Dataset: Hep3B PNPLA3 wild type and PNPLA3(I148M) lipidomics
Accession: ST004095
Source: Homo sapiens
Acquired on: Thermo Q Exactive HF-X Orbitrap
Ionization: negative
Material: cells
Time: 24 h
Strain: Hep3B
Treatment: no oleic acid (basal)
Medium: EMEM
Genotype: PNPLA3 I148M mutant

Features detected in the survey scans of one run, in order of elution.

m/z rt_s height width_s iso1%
821.611 930 6.1e4 10 -
1399.804 930 3.9e4 6 -
1369.857 930 3.9e5 8 77
677.545 930 2.1e5 72 49
654.560 930 1.8e5 6 -
1331.818 930 1.2e5 6 64
618.583 930 1.0e5 6 43
221.878 930 5.7e4 38 -
214.458 930 5.1e4 9 -
1141.843 930 3.9e4 17 -
678.604 931 2.0e5 6 35
798.647 931 5.6e4 7 72
913.651 931 4.8e4 11 -
825.634 931 4.6e4 16 -
430.069 931 4.4e4 63 -
622.578 932 2.5e5 7 41
730.576 932 1.1e5 8 43
868.605 932 8.9e4 14 44
958.627 932 8.4e4 7 58
848.626 932 6.1e4 27 -
690.566 933 2.1e5 7 49
1401.882 933 4.4e4 5 99
592.567 934 1.7e5 6 -
1182.774 934 1.1e5 10 81
783.641 934 5.6e4 12 -
628.544 935 3.2e5 5 39
655.563 935 2.4e5 8 44
752.551 935 1.5e5 6 48
1425.883 935 4.1e4 6 89
244.900 936 5.6e4 26 -
314.112 936 4.8e4 22 -
912.649 937 9.4e4 18 -
846.671 937 7.6e4 13 -
1194.800 937 4.1e4 4 -
979.635 938 5.5e4 10 -
1192.794 939 1.2e5 4 -
275.076 939 4.8e4 32 -
227.982 939 4.0e4 23 -
872.616 940 2.6e5 7 56
769.624 940 2.1e5 6 46
1154.777 940 1.8e5 5 59
827.598 940 9.5e4 4 -
1084.712 940 7.7e4 5 -
866.629 940 1.1e5 14 55
1120.680 940 5.6e4 5 -
703.590 940 5.3e4 11 -
810.601 941 1.3e5 7 -
1163.751 941 9.4e4 13 67
776.641 941 9.4e4 6 -
828.658 941 4.6e4 5 -
267.010 941 4.5e4 9 -
808.667 942 3.2e5 6 57
890.694 942 1.4e5 6 39
227.092 942 5.8e4 38 -
302.832 942 4.7e4 37 -
732.623 942 4.2e4 8 -
652.589 943 2.8e5 5 36
592.567 943 2.5e5 5 31
720.577 943 2.4e5 6 72
693.652 943 2.3e5 11 44
792.613 943 2.2e5 20 -
764.603 943 1.8e5 11 67
847.648 943 1.7e5 13 -
696.615 943 1.6e5 9 52
628.544 943 1.4e5 6 -
990.647 943 9.3e4 7 50
762.642 943 8.8e4 10 -
790.597 943 5.6e4 21 -
498.153 943 5.5e4 13 -
1008.901 943 5.2e4 7 -
944.715 943 4.9e4 14 -
755.581 943 4.8e4 7 -
579.572 943 4.7e4 13 -
1667.350 943 4.6e4 5 -
1192.597 943 4.6e4 7 -
297.162 943 4.3e4 31 -
702.587 944 8.6e4 43 -
915.636 944 7.2e4 12 -
630.542 944 6.9e4 3 -
1075.885 944 6.8e4 9 -
214.424 944 4.8e4 12 -
1198.617 944 3.9e4 14 -
777.635 945 2.1e5 52 -
796.587 945 1.2e5 9 -
1009.624 945 8.4e4 9 -
754.576 945 5.8e4 11 -
791.610 945 5.2e4 13 -
723.498 945 4.8e4 17 -
299.259 945 4.2e4 31 -
1095.853 946 2.4e5 47 -
761.639 946 1.6e5 11 -
1055.620 946 1.4e5 13 -
848.652 946 1.1e5 7 -
858.581 946 9.7e4 11 -
1123.608 946 9.5e4 15 58
1039.644 946 7.5e4 13 73
858.129 946 7.0e4 5 -
1738.338 946 6.7e4 8 97
893.696 946 6.2e4 7 -
829.591 946 5.9e4 6 -
359.071 946 5.1e4 73 -
987.633 947 2.5e5 14 -
709.647 947 2.2e5 39 -
769.571 947 1.8e5 54 -
1670.351 947 1.7e5 10 117
971.655 947 1.3e5 11 55
649.514 947 1.2e5 71 -
1129.624 947 1.2e5 13 -
874.668 947 1.1e5 12 56
743.596 947 1.1e5 23 54
511.473 947 8.4e4 22 -
1097.859 947 8.0e4 12 -
857.197 947 7.7e4 4 -
909.690 947 7.3e4 13 -
943.712 947 7.2e4 12 -
1191.594 947 6.7e4 13 -
865.039 947 6.0e4 13 -
1020.721 947 5.8e4 7 -
1259.581 947 4.7e4 13 -
1107.631 947 4.3e4 8 -
851.396 947 4.2e4 7 -
215.129 947 4.1e4 5 -
530.310 947 4.0e4 6 -
731.622 948 1.4e5 56 -
778.638 948 1.3e5 16 -
841.626 948 6.5e4 18 -
473.282 949 1.5e5 19 -
941.638 949 1.1e5 15 -
983.841 949 9.6e4 9 58
1051.827 949 7.6e4 4 56
983.615 949 6.0e4 21 -
230.986 949 4.5e4 15 -
285.207 949 4.0e4 8 -
870.667 950 3.0e5 6 58
1061.637 950 2.4e5 15 51
840.574 950 1.6e5 8 57
1010.631 950 7.9e4 6 -
1056.625 950 6.9e4 15 -
1197.612 950 6.0e4 13 -
826.561 950 4.5e4 9 -
938.655 950 4.4e4 4 -
988.636 950 1.5e5 16 -
1130.629 950 8.5e4 9 -
866.589 950 8.2e4 13 -
824.662 950 6.4e4 4 -
908.562 950 6.3e4 5 -
840.618 950 4.2e4 12 -
242.176 951 5.8e4 15 -
1129.747 951 5.4e4 6 94
1399.866 952 3.0e5 6 85
738.587 952 1.7e5 7 46
1234.764 952 1.2e5 7 86
1409.887 952 1.2e5 7 76
1353.861 952 1.2e5 7 107
670.599 952 1.0e5 5 33
750.626 952 7.7e4 6 -
1467.854 952 7.1e4 4 68
1120.774 952 6.4e4 7 -
500.438 952 5.8e4 31 -
914.591 952 5.2e4 4 -
665.626 952 5.1e4 5 -
716.618 952 5.1e4 12 -
814.563 952 4.3e4 12 -
215.092 952 4.1e4 16 -
778.564 953 2.6e5 8 60
691.568 953 1.5e5 8 54
214.462 953 1.2e5 13 -
481.332 953 1.2e5 21 37
942.642 953 9.1e4 15 43
367.264 953 8.2e4 7 -
1164.754 953 5.5e4 14 -
329.233 953 4.0e4 29 -
1189.766 954 1.4e5 10 57
474.286 954 6.2e4 12 -
409.311 954 6.0e4 5 -
1007.897 954 5.6e4 37 -
462.323 954 5.0e4 32 -
658.477 954 4.6e4 12 -
818.628 955 3.2e5 7 52
1198.804 955 1.9e5 5 46
845.645 955 1.3e5 5 47
964.630 955 1.0e5 6 -
485.420 955 6.4e4 22 -
821.631 956 1.1e5 13 -
236.105 956 7.0e4 35 -
1222.805 957 1.3e5 7 73
812.585 957 7.6e4 33 -
870.621 957 6.9e4 5 58
742.632 957 6.3e4 26 -
916.603 958 1.2e5 5 54
1644.335 958 5.2e4 10 123
245.983 958 4.0e4 13 -
868.645 959 1.7e5 22 -
816.610 959 5.7e4 20 -
229.144 959 4.4e4 40 -
239.129 959 3.8e4 6 -
1029.605 959 7.6e4 16 60
1097.592 959 6.0e4 19 68
823.629 959 5.4e4 6 -
946.643 959 4.7e4 20 -
